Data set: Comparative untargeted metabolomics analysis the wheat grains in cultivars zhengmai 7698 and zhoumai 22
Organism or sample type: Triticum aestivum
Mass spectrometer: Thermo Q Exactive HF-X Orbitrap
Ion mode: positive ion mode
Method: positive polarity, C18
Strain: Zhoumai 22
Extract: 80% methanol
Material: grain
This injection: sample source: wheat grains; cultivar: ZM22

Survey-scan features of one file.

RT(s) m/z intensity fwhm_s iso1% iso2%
605 441.2526 9.3e6 5 29 -
605 447.2694 9.0e6 6 38 -
605 278.2456 7.4e6 27 - -
605 443.3342 4.4e6 94 - -
605 383.3676 4.1e6 8 - -
605 395.2567 4.1e6 6 - -
605 757.3911 3.8e6 4 - -
606 455.1697 8.9e6 6 21 -
606 523.1568 8.1e6 5 20 -
606 529.1739 6.5e6 5 - -
606 437.3601 6.0e6 7 - -
606 465.3341 5.1e6 9 43 -
606 227.1158 4.4e6 29 - -
606 378.2696 4.0e6 17 - -
606 710.5173 3.7e6 8 47 -
606 301.1412 2.0e7 90 22 -
606 778.5527 1.9e7 15 - -
606 532.3376 1.5e7 6 29 -
606 303.2490 7.8e6 32 - -
606 671.4856 6.6e6 9 - -
606 597.1614 6.4e6 5 - -
606 665.1488 6.2e6 4 - -
606 437.1932 5.3e6 21 - -
606 410.7621 5.0e6 13 - -
606 267.1568 4.9e6 59 - -
606 563.3916 3.8e6 6 - -
607 510.3557 1.0e7 8 33 -
607 445.2924 4.3e6 5 - -
607 388.3549 7.5e6 8 24 -
607 451.3185 6.7e6 6 36 -
607 375.2275 3.8e6 5 - -
608 779.5574 6.9e6 15 - -
608 134.9965 6.1e6 31 - -
608 587.4288 5.3e6 9 39 -
608 353.2455 5.1e6 5 - -
608 570.3533 1.1e7 7 - -
608 548.3715 6.9e6 8 33 -
608 401.3025 6.7e6 13 - -
608 408.3083 5.1e6 5 - -
608 874.5524 4.5e6 21 - -
609 250.1780 4.6e6 5 - -
609 425.3778 4.0e6 7 - -
610 872.5391 1.0e7 20 50 -
610 509.3449 6.3e6 6 - -
611 392.3133 8.1e6 5 24 -
611 313.2115 5.9e6 6 - -
611 167.0228 4.8e6 31 - -
611 1096.0460 4.8e6 13 91 29
611 504.3062 1.3e7 5 29 -
611 482.3241 7.0e6 5 24 -
611 185.1150 6.0e6 99 - -
611 526.2885 5.1e6 5 - -
611 392.2471 3.8e6 9 - -
612 291.2683 1.5e7 9 22 -
612 497.3237 1.0e7 6 33 -
612 371.2944 9.4e6 5 33 -
612 643.2830 4.2e6 6 31 -
612 621.3014 3.9e6 6 - -
613 959.5705 1.5e7 9 56 22
613 305.2456 8.1e6 5 21 -
613 543.1003 6.6e6 7 54 31
613 385.2261 5.7e6 5 - -
613 543.3504 5.7e6 5 - -
613 281.2953 4.2e6 13 - -
613 288.9221 1.8e7 15 - -
613 445.2714 1.8e7 5 29 -
613 573.1471 9.9e6 6 52 38
614 220.9348 1.1e7 16 - -
614 181.0384 8.3e6 28 - -
614 409.2716 7.2e6 5 26 -
614 459.2484 6.0e6 9 28 -
614 351.2870 4.9e6 6 23 -
614 481.2306 3.8e6 7 - -
615 481.3295 9.9e6 6 - -
615 397.3831 5.6e6 10 30 -
615 356.9095 5.2e6 15 - -
615 801.5485 3.8e6 12 60 -
616 463.3188 4.7e6 15 35 -
616 331.2620 3.7e6 5 - -
616 424.8969 6.1e6 14 - -
617 702.8637 5.0e6 12 - -
617 421.3289 6.3e6 5 29 -
618 430.9140 1.8e7 14 8 -
618 362.9263 1.2e7 15 - -
618 498.9014 8.7e6 14 - -
618 566.8888 7.3e6 13 - -
618 294.9391 7.2e6 15 - -
618 495.3654 6.9e6 6 34 -
618 634.8763 5.1e6 13 - -
618 467.3135 2.3e7 6 30 -
618 405.2977 2.2e7 5 26 -
618 425.3414 9.9e6 9 36 -
618 353.2463 8.5e6 4 21 -
618 431.3134 5.3e6 5 26 -
619 546.3531 1.4e7 8 28 -
620 351.2278 8.9e6 5 26 -
620 270.2793 8.9e6 5 - -
620 561.3761 4.8e6 8 31 -
620 555.2671 1.2e7 6 25 -
620 292.2613 1.1e7 5 22 -
